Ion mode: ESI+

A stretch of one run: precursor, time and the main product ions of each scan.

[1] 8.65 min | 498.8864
```
198.958: 40
225.052: 263
226.951: 999
238.921: 41
283.173: 180
292.921: 47
293.044: 138
294.931: 49
326.831: 40
327.004: 42
331.927: 44
336.941: 40
362.913: 44
379.810: 71
```

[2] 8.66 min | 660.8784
```
198.951: 180
225.055: 288
226.954: 999
251.177: 219
288.923: 288
359.959: 210
396.849: 200
398.834: 244
444.895: 185
483.932: 195
566.865: 190
571.961: 210
592.921: 283
658.504: 239
```

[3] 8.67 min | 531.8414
```
194.930: 409
225.055: 706
226.952: 999
226.987: 298
301.812: 504
314.817: 242
362.924: 278
370.898: 252
426.794: 318
435.366: 267
453.791: 272
471.801: 585
489.802: 257
489.816: 303
```

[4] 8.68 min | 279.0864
```
201.048: 999
201.073: 157
202.053: 163
203.055: 142
205.949: 100
218.027: 175
219.057: 586
219.072: 97
220.056: 226
220.976: 91
234.013: 91
238.050: 181
238.071: 166
266.000: 115
```

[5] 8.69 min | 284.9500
```
196.924: 473
198.958: 456
216.920: 859
219.175: 631
225.167: 473
237.110: 491
245.010: 473
245.127: 999
247.221: 491
256.970: 614
268.177: 631
269.039: 473
283.212: 456
283.281: 596
```

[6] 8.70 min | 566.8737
```
225.054: 398
226.056: 88
226.951: 999
226.965: 243
226.971: 206
250.994: 90
256.953: 104
304.890: 91
361.023: 185
362.925: 537
430.839: 90
430.911: 454
433.880: 90
460.968: 91
```

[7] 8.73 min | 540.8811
```
200.952: 669
220.085: 134
226.949: 620
272.940: 150
288.924: 170
327.188: 199
327.200: 444
328.197: 140
336.928: 999
336.952: 163
337.930: 150
379.021: 137
482.946: 183
538.405: 166
```

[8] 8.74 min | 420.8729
```
200.955: 348
216.923: 948
226.952: 413
239.148: 999
278.898: 261
300.915: 326
303.927: 326
323.961: 348
324.947: 290
355.012: 550
355.017: 405
363.141: 268
394.943: 268
419.239: 376
```

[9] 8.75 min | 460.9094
```
198.960: 999
225.057: 344
226.939: 227
226.958: 285
258.993: 305
267.977: 195
278.951: 208
305.214: 208
363.317: 246
364.950: 260
385.890: 234
389.828: 208
395.911: 221
423.896: 234
```

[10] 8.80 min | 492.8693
```
195.122: 138
200.954: 196
220.928: 145
220.946: 193
225.052: 145
226.951: 280
288.918: 999
288.936: 541
288.953: 254
356.909: 153
356.939: 247
392.340: 142
410.942: 142
422.897: 160
```

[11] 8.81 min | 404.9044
```
195.122: 229
200.952: 999
201.029: 196
201.956: 229
203.079: 163
226.946: 143
241.065: 163
245.134: 153
269.069: 143
284.940: 167
289.944: 153
322.968: 143
394.995: 163
403.295: 234
```

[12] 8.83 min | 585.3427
```
216.923: 106
220.931: 177
225.048: 148
226.952: 999
232.911: 171
242.927: 146
265.042: 118
306.928: 85
346.844: 82
361.028: 87
389.982: 112
414.824: 87
447.910: 114
460.880: 110
```

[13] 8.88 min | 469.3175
```
216.971: 228
218.917: 300
226.893: 293
226.952: 778
236.956: 293
245.127: 428
246.941: 364
262.921: 500
283.178: 999
283.208: 300
284.179: 400
333.767: 243
372.890: 385
405.931: 250
```

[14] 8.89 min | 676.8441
```
200.954: 186
200.965: 166
225.051: 169
226.949: 999
226.966: 475
242.928: 186
270.978: 193
272.947: 222
300.906: 216
404.904: 359
495.258: 262
540.886: 252
551.326: 176
663.446: 169
```

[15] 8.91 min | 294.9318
```
201.094: 201
202.946: 218
203.075: 395
203.101: 403
209.105: 201
224.878: 218
225.051: 411
225.060: 361
226.954: 999
254.937: 210
263.131: 218
264.118: 235
273.003: 311
282.928: 201
```

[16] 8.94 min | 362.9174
```
208.877: 84
225.058: 109
225.087: 72
226.066: 77
226.952: 999
227.957: 79
231.903: 69
267.900: 129
269.129: 92
273.879: 72
294.941: 74
344.135: 72
361.096: 74
361.248: 72
```

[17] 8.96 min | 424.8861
```
203.081: 255
220.934: 667
226.952: 300
239.148: 472
240.171: 100
245.117: 999
245.137: 287
288.924: 921
288.937: 222
355.016: 122
357.145: 120
366.967: 102
373.680: 90
396.898: 90
```

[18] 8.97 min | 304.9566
```
194.945: 209
196.038: 252
200.992: 269
211.017: 209
214.929: 261
215.173: 269
220.871: 226
223.150: 252
245.114: 999
245.130: 443
245.209: 252
246.122: 452
247.079: 269
290.145: 235
```

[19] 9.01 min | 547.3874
```
198.951: 67
211.027: 103
225.057: 68
226.951: 232
256.958: 51
272.946: 66
305.138: 999
306.141: 220
318.787: 51
323.146: 208
323.187: 57
324.155: 59
489.345: 60
489.808: 57
```

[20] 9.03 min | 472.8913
```
200.951: 999
200.968: 141
226.954: 285
249.035: 104
293.893: 109
337.944: 98
338.918: 124
340.953: 95
390.938: 98
404.844: 121
413.262: 170
438.932: 98
457.010: 95
458.878: 98
```

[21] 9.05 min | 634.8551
```
198.957: 126
216.933: 74
225.051: 220
225.060: 125
226.952: 999
226.979: 69
242.922: 114
294.936: 161
338.942: 72
361.018: 78
361.037: 75
362.924: 460
430.914: 439
498.916: 80
```

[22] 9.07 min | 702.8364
```
198.966: 79
216.925: 110
225.051: 183
226.952: 999
226.976: 117
226.986: 85
242.926: 112
294.938: 105
362.883: 96
362.923: 212
430.913: 406
498.906: 139
566.904: 92
700.596: 86
```

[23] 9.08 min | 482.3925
```
226.953: 463
256.951: 112
278.894: 149
283.176: 999
283.197: 146
284.172: 178
284.186: 146
284.815: 110
356.901: 144
387.988: 178
392.901: 128
420.865: 118
422.805: 186
471.797: 136
```

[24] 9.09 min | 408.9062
```
195.123: 999
196.125: 285
206.954: 110
226.944: 100
240.894: 113
265.286: 110
272.942: 566
282.046: 199
289.933: 103
331.051: 106
339.011: 127
347.152: 103
365.976: 134
379.120: 113
```

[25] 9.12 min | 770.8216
```
220.940: 80
225.055: 168
226.951: 999
242.956: 83
262.926: 77
288.920: 75
294.878: 83
320.952: 83
362.930: 83
430.918: 91
492.948: 75
498.908: 202
499.002: 77
540.922: 88
```

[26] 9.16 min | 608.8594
```
198.958: 134
200.949: 378
200.962: 117
225.053: 265
226.948: 999
251.990: 100
268.934: 100
270.982: 146
310.275: 104
336.926: 657
362.924: 131
404.907: 309
407.010: 102
472.898: 248
```

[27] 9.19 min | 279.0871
```
196.019: 84
201.047: 999
201.059: 295
201.073: 77
203.080: 86
205.071: 74
205.960: 74
219.059: 580
219.073: 77
221.935: 74
228.168: 74
232.935: 74
241.008: 72
245.135: 129
```

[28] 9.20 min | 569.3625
```
198.955: 264
225.053: 264
226.956: 999
232.909: 232
242.930: 145
270.951: 163
294.936: 332
338.941: 148
361.037: 137
362.922: 688
362.950: 145
371.227: 670
371.246: 300
430.920: 174
```

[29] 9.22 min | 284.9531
```
201.922: 611
205.122: 861
211.153: 638
212.121: 722
223.070: 861
226.953: 777
226.967: 638
239.937: 666
241.046: 638
243.075: 749
247.233: 999
251.231: 888
269.250: 832
270.281: 722
```

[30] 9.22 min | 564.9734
```
225.055: 523
226.949: 999
227.951: 130
244.947: 93
270.978: 88
294.945: 113
310.276: 102
361.029: 123
361.044: 125
362.924: 367
362.945: 232
380.885: 97
430.905: 187
563.461: 114
```

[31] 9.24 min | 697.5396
```
226.949: 999
284.992: 228
288.923: 318
330.916: 178
358.169: 134
377.320: 277
377.341: 225
423.829: 165
424.897: 285
424.928: 239
430.919: 154
518.883: 140
561.873: 148
627.882: 154
```

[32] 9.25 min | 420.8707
```
195.121: 297
216.918: 664
217.037: 234
224.935: 215
226.950: 999
226.992: 234
238.994: 234
248.909: 240
254.978: 354
284.956: 354
327.021: 253
355.002: 272
380.977: 266
392.195: 209
```

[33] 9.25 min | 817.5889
```
220.940: 111
225.046: 108
226.953: 999
242.925: 136
256.961: 79
257.083: 109
284.956: 79
288.919: 131
300.897: 90
408.919: 83
430.915: 136
566.886: 95
566.892: 125
572.833: 109
```

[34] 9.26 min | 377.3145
```
195.120: 211
205.062: 217
211.211: 211
225.059: 245
234.897: 231
250.088: 462
250.973: 251
251.255: 238
257.905: 211
279.143: 224
294.936: 211
337.979: 843
359.246: 211
377.313: 999
```

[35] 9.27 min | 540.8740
```
200.952: 999
225.049: 256
226.953: 658
226.973: 331
327.204: 269
336.928: 658
336.955: 122
340.942: 122
362.910: 122
375.114: 119
379.014: 114
404.068: 122
404.918: 150
407.019: 106
```

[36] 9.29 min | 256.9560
```
195.120: 999
198.056: 433
202.159: 733
211.173: 699
212.166: 733
215.158: 433
222.972: 766
224.128: 899
226.071: 966
226.082: 933
226.183: 866
237.180: 999
238.063: 866
255.084: 866
```

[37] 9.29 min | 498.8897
```
219.192: 43
225.047: 72
225.058: 80
226.891: 48
226.952: 999
228.947: 51
283.165: 65
293.041: 48
294.939: 100
313.954: 40
361.025: 86
362.911: 54
362.928: 113
387.989: 47
```

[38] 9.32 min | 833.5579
```
198.953: 116
200.953: 90
216.924: 86
226.951: 999
226.975: 96
242.925: 77
244.929: 62
352.899: 117
362.919: 95
362.924: 139
430.906: 81
472.902: 67
507.792: 70
628.867: 122
```

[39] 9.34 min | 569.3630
```
200.950: 101
200.959: 101
225.052: 161
226.952: 999
232.888: 104
270.953: 112
294.937: 153
304.964: 195
327.013: 88
336.800: 109
362.929: 435
362.947: 113
371.227: 158
430.909: 176
```

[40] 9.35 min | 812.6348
```
197.082: 211
200.966: 88
216.923: 110
220.926: 85
225.053: 110
226.950: 999
261.710: 65
263.127: 127
322.963: 74
336.925: 77
362.926: 108
408.929: 71
430.902: 74
516.962: 69
```

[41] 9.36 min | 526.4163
```
224.901: 305
226.943: 664
254.974: 286
301.924: 231
318.893: 299
327.184: 323
327.202: 999
332.959: 238
336.802: 341
342.969: 225
352.900: 250
411.849: 250
469.332: 250
482.875: 311
```

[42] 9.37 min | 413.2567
```
195.124: 220
200.973: 262
226.950: 503
232.908: 255
253.037: 241
255.206: 241
280.885: 227
297.970: 303
341.202: 227
345.076: 310
346.086: 227
385.953: 248
387.983: 282
413.262: 999
```

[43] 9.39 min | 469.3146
```
198.958: 180
200.953: 184
208.880: 231
226.951: 400
262.919: 227
268.886: 239
270.955: 243
283.174: 999
284.177: 161
294.917: 470
353.897: 180
398.899: 219
451.357: 227
469.311: 290
```

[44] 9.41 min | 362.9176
```
206.864: 101
225.041: 213
225.053: 186
225.912: 115
226.048: 189
226.952: 999
237.883: 95
244.902: 105
254.998: 115
258.860: 118
291.230: 95
294.880: 172
305.944: 118
319.982: 111
```

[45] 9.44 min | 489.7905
```
204.918: 186
225.049: 404
226.951: 999
243.944: 186
247.033: 186
261.968: 180
282.972: 235
284.961: 279
288.926: 404
328.014: 246
343.332: 186
352.891: 229
372.944: 235
432.924: 273
```

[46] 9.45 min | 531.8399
```
200.952: 965
226.952: 999
250.941: 282
273.942: 309
285.002: 268
312.935: 322
327.011: 375
329.214: 288
361.031: 309
381.791: 295
398.833: 329
412.978: 268
435.365: 275
506.049: 275
```

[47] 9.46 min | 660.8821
```
226.953: 999
226.976: 182
227.952: 173
242.925: 251
242.942: 129
288.915: 192
293.037: 145
362.927: 327
390.807: 119
430.907: 160
459.318: 135
471.888: 135
592.901: 145
628.669: 154
```

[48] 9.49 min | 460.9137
```
198.972: 999
200.955: 981
226.950: 798
234.873: 315
253.112: 333
259.913: 307
266.942: 342
267.017: 342
269.062: 307
326.899: 438
335.860: 386
346.935: 430
443.424: 307
448.920: 359
```

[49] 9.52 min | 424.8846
```
195.122: 140
203.070: 407
220.931: 440
220.948: 258
221.942: 105
226.948: 122
239.151: 440
245.117: 999
245.141: 170
246.122: 168
288.927: 699
296.911: 140
331.923: 247
357.004: 116
```

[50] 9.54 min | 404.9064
```
195.121: 346
195.136: 214
200.951: 999
225.103: 114
225.114: 114
227.048: 136
263.901: 114
278.918: 125
288.930: 196
308.950: 118
320.823: 139
339.028: 175
339.145: 118
382.901: 125
```

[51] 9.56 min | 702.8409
```
200.951: 126
225.050: 338
225.064: 107
226.951: 999
288.930: 107
294.941: 107
352.928: 124
362.932: 243
430.913: 530
455.979: 107
466.822: 117
506.891: 114
566.900: 157
636.821: 109
```

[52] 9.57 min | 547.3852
```
211.021: 87
226.952: 343
305.136: 999
305.183: 53
306.144: 153
318.801: 74
323.152: 289
324.163: 57
336.795: 117
342.938: 57
382.927: 50
479.233: 117
489.801: 104
523.885: 63
```

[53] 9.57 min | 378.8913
```
195.124: 864
198.140: 223
207.900: 206
232.071: 188
232.858: 188
242.925: 188
252.870: 411
252.912: 194
253.860: 212
269.187: 182
278.947: 317
289.019: 217
337.978: 999
347.172: 194
```

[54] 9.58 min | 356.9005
```
219.094: 188
220.936: 999
220.962: 181
221.944: 195
231.135: 210
241.245: 195
259.006: 224
274.117: 203
288.922: 608
290.927: 239
291.055: 195
291.115: 210
299.157: 239
341.075: 203
```

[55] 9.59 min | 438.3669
```
198.953: 130
232.905: 201
239.148: 999
240.152: 130
254.898: 184
288.919: 98
300.893: 142
303.026: 101
304.898: 73
304.956: 109
321.926: 84
371.160: 130
373.100: 77
393.041: 86
```

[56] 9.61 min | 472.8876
```
200.953: 999
225.052: 124
225.100: 109
226.056: 106
226.949: 413
257.002: 109
270.992: 148
272.944: 181
278.895: 127
288.928: 133
294.911: 130
319.041: 109
336.924: 112
379.027: 238
```

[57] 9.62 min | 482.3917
```
225.073: 75
226.953: 445
262.923: 75
283.174: 999
284.190: 81
288.922: 77
290.940: 109
298.952: 111
301.209: 98
336.802: 96
387.986: 134
414.884: 141
450.910: 85
471.792: 98
```

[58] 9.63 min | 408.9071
```
195.122: 999
196.120: 128
204.959: 534
216.927: 185
226.953: 185
242.970: 140
272.944: 377
272.950: 554
272.953: 349
310.197: 136
319.999: 136
350.196: 140
361.872: 185
377.216: 201
```

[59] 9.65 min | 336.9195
```
197.886: 248
208.879: 623
215.899: 734
220.935: 316
224.926: 333
225.054: 999
225.891: 350
226.895: 256
252.864: 341
254.884: 376
274.858: 256
290.922: 248
303.300: 359
335.237: 256
```

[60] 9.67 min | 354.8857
```
216.928: 223
219.091: 216
220.936: 999
222.967: 197
237.229: 395
249.985: 204
288.922: 401
303.303: 299
305.027: 407
305.971: 204
321.226: 204
321.317: 197
338.342: 541
353.299: 191
```
